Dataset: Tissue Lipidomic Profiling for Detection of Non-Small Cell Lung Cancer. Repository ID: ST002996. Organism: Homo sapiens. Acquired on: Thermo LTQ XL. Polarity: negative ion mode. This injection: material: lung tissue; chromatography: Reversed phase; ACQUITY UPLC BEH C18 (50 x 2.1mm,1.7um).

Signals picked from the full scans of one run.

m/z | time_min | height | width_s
610.5423 | 10.20 | 1.7e6 | 21
112.9842 | 10.24 | 7.6e6 | 6
803.6291 | 10.26 | 2.0e6 | 20
678.5299 | 10.26 | 1.2e6 | 22
832.6086 | 10.38 | 1.1e7 | 26
855.6606 | 10.43 | 4.6e6 | 28
794.5714 | 10.43 | 4.1e6 | 20
829.6449 | 10.49 | 1.1e6 | 26
858.6242 | 10.67 | 7.8e5 | 43
688.5895 | 10.67 | 6.7e5 | 34
112.9842 | 10.75 | 7.2e6 | 12
112.9842 | 10.96 | 8.1e6 | 22
677.5460 | 10.96 | 8.5e5 | 20
609.5584 | 10.98 | 1.5e6 | 25
744.5565 | 11.18 | 1.2e7 | 24
842.5927 | 11.28 | 9.0e5 | 49
112.9842 | 11.30 | 7.1e6 | 16
816.5773 | 11.45 | 1.3e6 | 36
778.5786 | 11.69 | 2.1e6 | 21
817.6455 | 11.69 | 5.9e5 | 27
112.9842 | 11.74 | 8.0e6 | 19
792.6135 | 11.90 | 6.5e5 | 24
843.6609 | 11.92 | 9.0e5 | 30
112.9843 | 11.96 | 8.4e6 | 13
224.8031 | 12.16 | 7.9e5 | 49
780.5929 | 12.22 | 1.2e6 | 26
370.1404 | 12.24 | 7.2e5 | 155
377.0859 | 12.26 | 1.6e6 | 91
371.1367 | 12.32 | 2.7e6 | 157
404.1048 | 12.58 | 2.5e6 | 89
728.5611 | 12.58 | 2.2e6 | 25
112.9843 | 12.66 | 9.8e6 | 42
112.9842 | 12.74 | 9.3e6 | 7
455.1022 | 12.82 | 1.7e6 | 91
112.9842 | 12.99 | 8.8e6 | 8
295.0647 | 13.01 | 3.6e6 | 114
706.5613 | 13.23 | 2.7e6 | 10
628.5448 | 13.25 | 8.8e5 | 12
758.5926 | 13.29 | 6.4e6 | 12
638.5737 | 13.29 | 3.6e6 | 17
860.6398 | 13.29 | 8.2e5 | 16
906.6358 | 13.29 | 7.0e5 | 19
831.6608 | 13.31 | 1.2e7 | 18
707.5950 | 13.31 | 5.0e6 | 10
680.5763 | 13.31 | 3.4e6 | 10
655.5641 | 13.31 | 1.3e6 | 15
1016.7270 | 13.31 | 8.0e5 | 24
730.5761 | 13.31 | 6.5e5 | 27
690.6054 | 13.34 | 2.0e7 | 12
681.5797 | 13.34 | 2.9e6 | 10
844.6515 | 13.34 | 1.5e6 | 14
173.0082 | 13.34 | 1.4e6 | 37
772.5120 | 13.34 | 8.1e5 | 11
883.6927 | 13.34 | 7.7e5 | 15
857.6767 | 13.36 | 2.1e7 | 33
664.5896 | 13.36 | 7.9e6 | 10
732.5770 | 13.36 | 2.0e6 | 11
654.5605 | 13.36 | 1.1e6 | 9
830.5921 | 13.36 | 7.3e5 | 23
870.6685 | 13.38 | 1.7e6 | 17
890.6411 | 13.38 | 6.4e5 | 9
854.6737 | 13.46 | 4.3e6 | 9
780.5928 | 13.46 | 1.1e6 | 23
848.6172 | 13.46 | 1.0e6 | 9
798.6028 | 13.46 | 1.0e6 | 14
772.5868 | 13.49 | 1.6e6 | 9
845.6526 | 13.49 | 9.7e5 | 14
859.6909 | 13.51 | 9.2e6 | 9
870.6244 | 13.51 | 4.4e6 | 13
828.6581 | 13.51 | 4.4e6 | 9
637.5896 | 13.51 | 1.9e6 | 8
822.6025 | 13.51 | 1.7e6 | 9
818.6294 | 13.51 | 8.2e5 | 8
816.5769 | 13.51 | 6.4e5 | 29
191.0190 | 13.53 | 2.3e6 | 28
750.5453 | 13.53 | 7.3e5 | 40
844.6085 | 13.55 | 1.2e7 | 10
833.6757 | 13.55 | 3.8e6 | 9
692.6204 | 13.56 | 2.9e6 | 10
871.6928 | 13.56 | 2.7e6 | 11
788.5456 | 13.56 | 1.9e6 | 48
896.6403 | 13.56 | 1.1e6 | 10
885.5507 | 13.56 | 7.2e5 | 25
710.6333 | 13.58 | 1.2e6 | 9
894.6239 | 13.58 | 7.8e5 | 9
845.6769 | 13.60 | 2.4e7 | 9
669.5797 | 13.60 | 8.7e5 | 9
913.6647 | 13.60 | 7.8e5 | 10
652.5896 | 13.64 | 3.2e6 | 8
922.6930 | 13.64 | 1.8e6 | 9
704.6212 | 13.64 | 1.4e6 | 8
720.5771 | 13.64 | 8.4e5 | 7
668.5765 | 13.64 | 7.5e5 | 12
678.6053 | 13.65 | 7.0e6 | 11
746.5930 | 13.65 | 1.4e6 | 10
695.5957 | 13.65 | 1.0e6 | 12
684.6160 | 13.65 | 7.5e5 | 10
896.6773 | 13.67 | 9.6e5 | 9
890.6954 | 13.69 | 1.5e6 | 8
832.6215 | 13.69 | 1.5e6 | 6
